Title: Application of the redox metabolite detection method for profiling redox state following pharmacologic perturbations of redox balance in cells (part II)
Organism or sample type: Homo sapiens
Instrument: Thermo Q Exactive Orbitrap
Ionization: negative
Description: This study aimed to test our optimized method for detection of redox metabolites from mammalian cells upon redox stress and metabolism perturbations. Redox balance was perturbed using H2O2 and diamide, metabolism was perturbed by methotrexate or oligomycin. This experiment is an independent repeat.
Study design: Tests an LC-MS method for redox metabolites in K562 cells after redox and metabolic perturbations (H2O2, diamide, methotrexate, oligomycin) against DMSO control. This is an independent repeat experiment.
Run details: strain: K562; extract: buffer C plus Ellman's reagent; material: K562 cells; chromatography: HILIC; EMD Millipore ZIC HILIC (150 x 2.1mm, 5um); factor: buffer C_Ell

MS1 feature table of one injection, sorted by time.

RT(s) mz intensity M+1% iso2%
878 128.035 8.8e5 - -
878 213.982 5.1e5 9 -
880 121.030 7.5e5 - -
880 96.970 6.7e5 - -
880 112.988 7.2e4 - -
882 143.108 4.7e5 - -
882 187.120 1.5e5 - -
885 91.022 7.9e5 2 -
887 78.959 1.4e5 - -
887 194.906 7.3e4 - -
889 116.929 9.8e4 - -
893 147.030 2.5e5 - -
893 78.959 1.5e5 - -
893 118.952 1.1e5 - -
893 152.927 1.0e5 - -
893 216.929 8.9e4 - -
896 112.937 8.2e4 - -
898 94.993 2.1e5 - -
900 121.030 8.2e5 - -
900 143.108 4.7e5 - -
900 89.025 3.0e5 - -
900 172.958 1.1e5 - -
909 94.981 8.7e5 - -
909 128.035 7.9e5 - -
913 280.874 7.1e4 - -
922 128.035 8.8e5 - -
922 96.970 5.7e5 - -
922 115.077 2.7e5 - -
922 94.993 2.6e5 - -
922 224.916 1.7e5 - -
924 158.944 1.4e5 - -
924 258.892 8.1e4 - -
926 260.893 5.9e4 - -
931 115.077 2.6e5 - -
933 143.108 4.9e5 - -
933 166.055 4.0e5 - -
933 138.020 1.3e5 - -
935 91.022 9.0e5 - -
935 94.981 8.9e5 - -
935 128.035 8.3e5 - -
935 213.982 6.1e5 9 5
935 100.986 2.6e5 - -
935 80.965 2.1e5 - -
935 75.009 1.6e5 - -
937 115.077 2.8e5 - -
937 122.968 2.1e5 - -
937 78.959 1.3e5 - -
944 94.993 2.6e5 - -
946 128.035 9.9e5 - -
946 96.970 5.3e5 - -
948 94.981 8.5e5 - -
948 444.948 2.8e5 18 12
948 192.920 1.2e5 - -
948 245.954 1.1e5 10 10
957 128.035 8.0e5 - -
957 90.971 3.4e5 - -
963 94.993 2.8e5 - -
963 141.002 9.1e4 - -
972 94.981 8.0e5 - -
972 121.030 5.8e5 - -
977 363.978 6.2e4 - -
979 91.022 7.6e5 - -
979 328.926 6.0e4 - -
981 143.108 4.6e5 - -
981 96.970 4.3e5 - -
981 94.993 2.9e5 - -
981 156.943 2.8e5 - -
988 94.981 7.8e5 - -
988 128.035 7.3e5 - -
988 100.986 2.6e5 - -
990 96.970 4.4e5 - -
990 74.994 7.1e4 - -
994 94.993 3.4e5 - -
994 180.958 7.5e4 - -
996 158.127 6.6e4 - -
998 91.022 7.7e5 3 -
998 115.077 2.8e5 - -
1003 94.981 7.8e5 - -
1005 214.000 8.8e4 - -
1012 94.981 7.7e5 - -
1012 128.035 7.0e5 - -
1014 143.108 4.5e5 - -
1014 112.988 6.8e4 - -
1014 140.966 6.0e4 - -
1018 176.942 7.4e4 - -
1023 121.030 5.6e5 - -
1023 89.024 2.6e5 - -
1025 115.077 2.7e5 - -
1025 254.919 1.1e5 - -
1027 143.108 4.9e5 - -
1031 128.035 7.4e5 - -
1031 121.030 4.9e5 - -
1031 94.993 3.7e5 - -
1031 172.971 1.2e5 - -
1031 78.959 9.6e4 - -
1031 194.953 9.3e4 - -
1034 129.019 2.4e5 - -
1034 250.948 1.3e5 - -
1034 156.949 6.0e4 - -
1036 94.981 7.7e5 - -
1038 143.108 4.9e5 - -
1038 90.971 3.0e5 - -
1040 128.035 6.7e5 - -
1042 96.970 3.8e5 - -
1042 154.960 9.4e4 - -
1044 122.968 2.5e5 - -
1051 94.981 8.0e5 - -
1058 121.030 5.5e5 - -
1058 335.017 7.4e4 - -
1060 96.970 3.7e5 - -
1064 128.035 8.4e5 - -
1064 143.108 4.6e5 - -
1066 306.986 6.2e4 - -
1071 94.981 8.2e5 - -
1071 94.993 4.1e5 - -
1073 395.969 1.4e5 - -
1073 396.961 7.2e4 - -
1077 394.966 7.7e5 - -
1080 128.035 7.7e5 - -
1080 90.971 2.9e5 - -
1082 94.981 7.3e5 - -
1086 128.035 6.1e5 - -
1090 129.019 2.4e5 - -
1097 222.915 2.2e5 - -
1101 94.993 4.3e5 - -
1104 121.030 3.9e5 - -
1104 156.909 1.4e5 - -
1104 262.908 1.2e5 - -
1104 234.945 5.7e4 - -
1106 94.981 6.9e5 - -
1106 246.930 7.6e4 16 21
1111 264.908 9.3e4 - -
1112 328.880 1.4e5 - -
1115 434.844 1.1e5 - -
1115 370.873 9.8e4 - -
1115 311.892 9.5e4 - -
1115 436.845 9.3e4 - -
1115 394.852 8.3e4 - -
1115 500.815 7.6e4 - -
1115 458.827 6.3e4 - -
1116 372.894 1.1e5 - -
1116 344.878 1.0e5 - -
1116 478.858 7.6e4 - -
1116 438.866 6.0e4 - -
1117 94.981 8.2e5 - -
1117 120.972 2.2e5 - -
1117 117.019 1.6e5 - -
1117 291.895 1.2e5 - -
1117 397.860 9.6e4 - -
1117 364.874 9.4e4 - -
1117 396.862 7.8e4 - -
1117 555.808 6.9e4 52 -
1118 376.865 8.3e4 - -
1119 143.108 5.3e5 - -
1119 115.076 3.3e5 - -
1119 89.024 3.1e5 - -
1119 439.863 9.2e4 - -
1119 386.881 7.3e4 - -
1119 505.834 6.2e4 - -
1119 129.056 6.0e4 - -
1119 664.784 5.9e4 - -
1119 503.824 5.9e4 - -
1121 333.899 6.0e4 - -
1123 91.022 9.1e5 - -
1123 128.035 8.5e5 - -
1123 153.997 2.3e5 - -
1123 199.171 2.3e5 - -
1123 983.677 2.0e5 - -
1123 134.986 6.6e4 - -
1125 235.170 1.1e5 - -
1128 228.943 2.7e5 - -
1128 87.045 2.1e5 - -
1128 82.974 1.9e5 - -
1128 372.894 1.4e5 - -
1128 436.844 1.1e5 - -
1128 364.874 1.1e5 - -
1128 228.947 1.0e5 - -
1128 370.873 7.2e4 - -
1128 250.145 6.7e4 - -
1130 266.929 2.5e5 - -
1130 224.916 1.8e5 - -
1130 328.880 1.4e5 - -
1132 188.930 4.5e5 - -
1132 202.953 4.1e5 - -
1132 171.961 3.1e5 - -
1132 310.935 2.9e5 - -
1132 269.928 2.7e5 - -
1132 950.692 2.7e5 - -
1132 416.900 2.0e5 - -
1132 226.018 1.1e5 - -
1133 270.943 3.2e5 - -
1133 683.444 2.3e5 - -
1133 683.778 6.0e4 - -
1134 82.975 6.0e5 - -
1134 124.972 5.7e5 - -
1134 480.853 4.8e5 - -
1134 295.405 3.6e5 - -
1134 122.972 3.4e5 - -
1134 633.297 2.9e5 - -
1134 296.919 1.7e5 - -
1134 343.897 1.6e5 - -
1134 580.313 1.5e5 - -
1134 306.922 1.5e5 - -
1134 349.390 1.3e5 - -
1134 478.858 1.3e5 - -
1134 482.871 1.1e5 - -
1135 376.907 2.3e5 - -
1135 696.774 1.8e5 - -
1135 686.781 1.7e5 - -
1136 652.791 7.4e5 - -
1136 791.744 6.9e5 - -
1136 123.971 6.3e5 - -
1136 164.964 4.5e5 - -
1136 294.921 3.0e5 - -
1136 580.814 2.7e5 - -
1136 400.896 2.6e5 - -
1136 654.792 1.4e5 - -
1136 458.827 1.3e5 - -
1136 286.890 1.3e5 - -
1138 484.851 7.9e5 - -
1138 453.851 7.3e5 - -
1138 442.865 7.2e5 - -
1138 526.828 6.8e5 - -
1138 844.728 6.6e5 - -
1138 877.713 6.1e5 - -
1138 970.688 5.5e5 - -
1138 908.711 5.3e5 - -
1138 228.920 5.3e5 - -
1138 864.723 5.3e5 - -
1138 758.759 4.5e5 - -
1138 277.925 3.6e5 - -
1138 666.283 3.6e5 61 -
1138 294.886 3.5e5 - -
1138 228.923 3.5e5 - -
1138 560.317 3.3e5 65 -
1138 208.954 2.4e5 - -
1138 334.876 2.4e5 - -
1138 362.892 2.3e5 - -
1138 291.896 1.7e5 - -
1138 335.398 1.7e5 - -
1138 402.884 1.2e5 - -
1138 246.898 8.9e4 - -
1139 401.370 9.9e5 - -
1139 389.878 1.7e5 - -
1139 440.829 6.7e4 - -
1140 771.748 7.9e5 - -
1140 246.943 7.5e5 - -
1140 613.301 3.9e5 - -
1140 204.971 3.8e5 - -
1140 686.281 2.9e5 - -
1140 167.961 2.6e5 - -
1140 101.989 2.4e5 - -
1140 91.638 1.6e5 - -
1140 633.797 1.5e5 - -
1140 314.919 1.4e5 - -
1140 653.796 1.1e5 - -
1140 394.851 1.0e5 - -
1140 403.876 9.9e4 - -
1140 352.863 8.8e4 - -
1141 237.932 2.1e5 - -
1142 163.964 6.5e5 - -
1142 897.709 5.9e5 - -
1142 228.943 5.0e5 - -
1142 82.975 3.5e5 - -
1142 207.953 3.3e5 - -
1142 508.837 2.9e5 - -
1142 256.927 2.4e5 - -
1142 233.155 1.5e5 - -
1142 227.202 1.3e5 - -
1142 333.899 9.9e4 - -
1142 692.785 8.3e4 - -
1145 950.692 3.0e5 - -
1145 313.918 2.1e5 - -
1145 264.909 1.4e5 - -
1145 270.929 1.3e5 - -
1145 264.161 1.2e5 - -
1145 190.955 1.1e5 - -
1145 311.892 9.6e4 - -
1145 478.857 7.0e4 - -
1145 412.887 6.5e4 - -
1147 397.860 1.1e5 - -
1147 492.844 1.1e5 - -
1147 228.950 8.5e4 - -
1147 281.249 7.7e4 - -
1147 270.921 5.9e4 - -
1149 334.918 1.4e5 - -
1149 328.880 1.1e5 - -
1149 402.372 7.8e4 - -
1149 438.866 7.1e4 - -
1149 400.833 7.0e4 - -
1151 224.916 7.9e4 - -
1151 158.944 7.0e4 - -
1151 772.750 6.2e4 - -
1153 156.943 1.8e5 - -
1153 281.249 1.1e5 - -
1153 134.986 9.2e4 - -
1153 250.145 6.6e4 - -
1155 873.383 1.3e5 - -
1155 732.095 9.8e4 - -
1155 895.707 9.6e4 - -
1155 172.958 7.3e4 - -
1158 860.052 1.8e5 - -
1158 838.062 1.4e5 - -
1158 895.374 1.2e5 - -
1158 966.018 1.2e5 - -
1158 789.409 1.0e5 - -
1158 205.160 6.0e4 - -
1158 122.973 5.9e4 - -
1158 878.714 5.8e4 - -
1162 138.942 2.2e5 - -
1162 640.782 1.4e5 36 -
1162 567.803 1.0e5 - -
1162 799.731 8.4e4 - -
1162 683.272 7.3e4 - -
1163 673.770 1.0e5 21 -
1163 693.766 1.0e5 26 -
1163 587.799 6.6e4 58 -
1164 408.856 3.2e5 - -
1164 355.873 2.7e5 12 -
1164 840.706 2.2e5 - -
1164 375.870 1.9e5 - -
1164 620.786 1.1e5 - -
1164 681.757 9.1e4 - -
1164 648.769 8.4e4 - -
1164 595.786 5.9e4 36 -
1165 456.835 3.3e5 7 10
1165 628.773 2.4e5 - -
1165 522.807 2.2e5 - -
1165 562.801 1.7e5 - -
1166 416.843 7.3e5 6 5
1166 310.878 7.3e5 4 6
1166 350.871 5.9e5 3 6
1166 424.830 1.6e5 22 -
1166 644.747 1.5e5 - -
1166 363.860 1.4e5 - -
1166 578.774 1.0e5 - -
1166 656.756 6.9e4 - -
1166 636.760 6.0e4 - -
1168 94.981 8.6e5 - -
1168 432.817 4.9e5 6 8
1168 366.845 4.5e5 - -
1168 472.809 2.0e5 - -
1168 538.780 1.9e5 - -
1168 554.756 1.6e5 - -
1168 660.721 1.4e5 15 -
1168 594.748 1.2e5 - -
1168 371.847 7.5e4 - -
1168 170.997 6.8e4 - -
1170 448.790 3.2e5 16 25
1170 488.783 1.9e5 - -
1170 610.724 8.3e4 - -
1170 676.696 7.9e4 - -
1171 326.852 5.9e5 4 13
1171 382.819 4.2e5 5 17
1171 464.764 3.2e5 - -
1171 129.019 2.1e5 - -
1171 504.757 1.8e5 - -
1171 570.730 1.7e5 - -
1171 140.940 1.5e5 - -
1171 586.703 1.5e5 - -
1171 178.934 1.3e5 - -
1171 440.803 8.2e4 35 -
1171 626.697 8.1e4 - -
1171 506.755 6.6e4 - -
1171 588.701 6.5e4 - -
1171 304.870 6.3e4 - -
1171 692.670 6.1e4 - -
1172 260.880 9.6e5 3 15
1172 520.731 1.4e5 - -
1172 466.763 7.6e4 - -
1172 564.722 6.6e4 - -
1172 522.729 6.3e4 - -
1173 182.931 8.6e5 - -
1173 118.958 7.9e5 - -
1173 342.826 7.0e5 4 19
1173 398.793 4.2e5 - -
1173 156.952 3.8e5 - -
1173 200.942 3.0e5 - -
1173 602.677 1.3e5 - -
1173 400.791 1.1e5 - -
1173 154.062 6.8e4 - -
1173 538.702 6.1e4 - -
1174 480.738 2.9e5 - -
1174 482.736 1.1e5 - -
1175 143.108 5.3e5 - -
1175 153.997 1.8e5 - -
1175 536.704 1.4e5 - -
1175 618.653 1.4e5 15 56
1175 580.696 9.2e4 - -
1175 130.051 7.6e4 - -
1175 190.036 6.3e4 - -
1175 582.694 6.1e4 - -
1175 718.609 6.0e4 - -
1177 91.022 8.4e5 - -
1177 320.844 3.1e5 - -
1177 118.964 1.6e5 - -
1177 184.930 9.2e4 - -
1177 756.566 7.1e4 - -
1177 894.480 6.4e4 - -
1177 878.506 5.8e4 - -
